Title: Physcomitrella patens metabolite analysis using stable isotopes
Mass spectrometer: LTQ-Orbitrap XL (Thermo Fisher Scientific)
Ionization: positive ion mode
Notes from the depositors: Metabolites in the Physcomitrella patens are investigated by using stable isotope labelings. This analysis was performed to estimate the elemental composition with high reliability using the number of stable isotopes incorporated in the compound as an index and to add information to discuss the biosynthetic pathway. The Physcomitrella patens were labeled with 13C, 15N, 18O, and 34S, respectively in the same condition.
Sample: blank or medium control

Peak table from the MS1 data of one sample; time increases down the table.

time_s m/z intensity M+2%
2242 169.977 4.0e3 -
2242 279.232 3.9e3 -
2242 196.091 3.9e3 -
2242 188.641 3.9e3 -
2242 339.235 3.8e3 -
2242 646.380 3.8e3 -
2242 188.647 3.7e3 -
2242 706.437 3.5e3 -
2244 568.333 3.9e3 -
2244 551.503 3.5e3 -
2249 358.259 1.2e4 -
2249 247.165 7.6e3 -
2249 516.281 4.3e3 -
2252 163.991 4.2e3 -
2252 110.008 3.9e3 -
2254 144.982 5.7e3 -
2254 343.212 5.6e3 -
2254 368.228 4.2e3 -
2254 582.348 3.8e3 -
2254 201.112 3.7e3 -
2254 456.296 3.5e3 -
2257 299.149 3.8e3 -
2257 562.395 3.4e3 -
2260 328.248 8.3e3 -
2260 320.243 4.7e3 -
2260 403.252 3.7e3 -
2260 451.310 3.4e3 -
2260 521.315 3.4e3 -
2260 299.258 3.4e3 -
2262 386.217 5.1e3 -
2262 618.349 4.3e3 -
2262 377.236 4.3e3 -
2262 364.270 4.2e3 -
2262 319.231 4.1e3 -
2265 381.311 6.2e3 -
2265 394.316 5.0e3 -
2265 169.977 3.9e3 -
2267 211.133 8.0e3 -
2267 366.285 4.0e3 -
2267 535.331 3.6e3 -
2270 271.189 6.9e3 -
2270 297.170 5.1e3 -
2272 487.297 1.2e4 -
2272 241.180 6.2e3 -
2272 283.190 5.6e3 -
2272 560.307 4.6e3 -
2272 365.236 4.0e3 -
2272 434.170 3.5e3 -
2275 508.348 9.0e3 -
2275 428.264 6.3e3 -
2275 492.353 5.1e3 -
2275 503.305 5.0e3 -
2275 155.143 4.7e3 -
2275 638.411 4.7e3 -
2275 575.503 4.6e3 -
2275 519.336 4.5e3 -
2275 372.101 4.4e3 -
2275 375.293 4.1e3 -
2275 602.390 4.0e3 -
2275 564.302 4.0e3 -
2275 662.411 4.0e3 -
2278 508.275 3.5e3 -
2278 342.300 3.4e3 -
2278 447.315 3.4e3 -
2280 342.228 5.7e3 -
2280 581.345 3.7e3 -
2280 520.275 3.5e3 -
2283 577.413 4.7e3 -
2283 281.211 4.1e3 -
2283 524.307 3.7e3 -
2283 346.186 3.6e3 -
2285 267.159 7.9e3 -
2285 180.990 4.4e3 -
2285 329.232 4.3e3 -
2285 299.222 3.7e3 -
2285 491.341 3.7e3 -
2285 419.247 3.5e3 -
2288 331.231 4.9e3 -
2288 361.241 4.2e3 -
2288 370.222 3.7e3 -
2290 464.249 4.3e3 -
2290 590.317 4.0e3 -
2290 521.315 3.9e3 -
2290 579.357 3.6e3 -
2290 215.164 3.5e3 -
2293 363.293 7.4e3 -
2293 523.331 6.2e3 -
2293 199.133 3.9e3 -
2293 431.283 3.9e3 -
2296 287.269 5.7e3 -
2296 255.123 3.8e3 -
2298 304.300 1.5e4 -
2298 169.086 1.0e4 -
2298 229.180 4.8e3 -
2298 622.416 3.9e3 -
2298 662.375 3.8e3 -
2298 528.317 3.6e3 -
2298 169.977 3.5e3 -
2298 486.270 3.5e3 -
2301 373.139 1.7e4 -
2301 393.240 1.6e4 -
2301 153.091 6.3e3 -
2301 433.299 5.4e3 -
2301 538.359 4.3e3 -
2301 678.406 4.2e3 -
2301 456.296 4.0e3 -
2301 451.310 3.7e3 -
2301 353.235 3.7e3 -
2301 666.406 3.7e3 -
2301 708.417 3.3e3 -
2303 361.277 6.0e3 -
2303 566.317 4.9e3 -
2303 225.112 3.9e3 -
2303 706.437 3.9e3 -
2303 636.359 3.7e3 -
2303 394.280 3.7e3 -
2303 403.233 3.5e3 -
2303 137.132 3.5e3 -
2306 185.117 4.5e3 -
2306 239.128 4.2e3 -
2306 167.107 4.0e3 -
2306 489.325 3.3e3 -
2311 169.122 3.6e3 -
2311 434.170 3.4e3 -
2314 311.185 9.8e3 -
2314 356.243 5.0e3 -
2314 184.003 4.6e3 -
2314 196.091 3.5e3 -
2314 155.143 3.3e3 -
2316 285.170 1.0e4 -
2319 389.236 3.6e3 -
2319 636.359 3.5e3 -
2322 386.290 1.2e4 -
2322 269.175 8.6e3 -
2322 510.291 4.0e3 -
2322 365.236 3.7e3 -
2324 432.238 1.4e4 -
2324 387.180 5.9e3 -
2324 246.170 4.6e3 -
2327 285.206 1.3e4 -
2327 245.138 4.0e3 -
2327 211.169 3.7e3 -
2327 343.175 3.5e3 -
2329 257.138 6.3e3 -
2329 384.238 3.8e3 -
2329 662.411 3.7e3 -
2329 372.319 3.6e3 -
2329 149.023 3.5e3 -
2332 267.196 7.1e3 -
2332 520.275 3.7e3 -
2334 298.238 7.1e3 -
2334 171.138 5.3e3 -
2334 113.060 4.3e3 -
2334 415.233 4.2e3 -
2334 590.317 3.5e3 -
2337 253.180 9.7e3 -
2337 197.117 8.2e3 -
2337 283.154 8.0e3 -
2337 532.354 7.8e3 -
2337 289.237 5.9e3 -
2337 198.417 5.9e3 -
2337 435.278 4.7e3 -
2337 359.206 4.6e3 -
2337 183.988 4.0e3 -
2337 276.181 3.8e3 -
2337 546.291 3.7e3 -
2337 377.236 3.6e3 -
2337 139.988 3.6e3 -
2337 313.165 3.5e3 -
2337 188.632 3.4e3 -
2337 188.634 3.3e3 -
2337 420.223 3.3e3 -
2339 327.217 6.1e3 -
2339 130.522 4.3e3 -
2339 257.175 4.1e3 -
2339 331.231 3.9e3 -
2339 253.216 3.8e3 -
2339 859.533 3.8e3 -
2339 197.081 3.7e3 -
2339 581.344 3.7e3 -
2339 563.362 3.7e3 -
2342 301.201 4.9e3 -
2342 287.185 4.8e3 -
2342 402.212 3.4e3 -
2345 345.227 4.9e3 -
2345 508.275 3.7e3 -
2345 634.343 3.4e3 -
2347 247.190 1.7e4 -
2347 264.217 1.4e4 -
2350 357.191 4.5e3 -
2350 638.375 4.4e3 -
2350 356.243 4.2e3 -
2350 666.406 3.6e3 -
2350 586.359 3.3e3 -
2352 316.285 8.2e3 -
2352 409.263 4.3e3 -
2352 442.316 4.2e3 -
2352 394.280 3.6e3 -
2352 564.302 3.5e3 -
2352 694.437 3.4e3 -
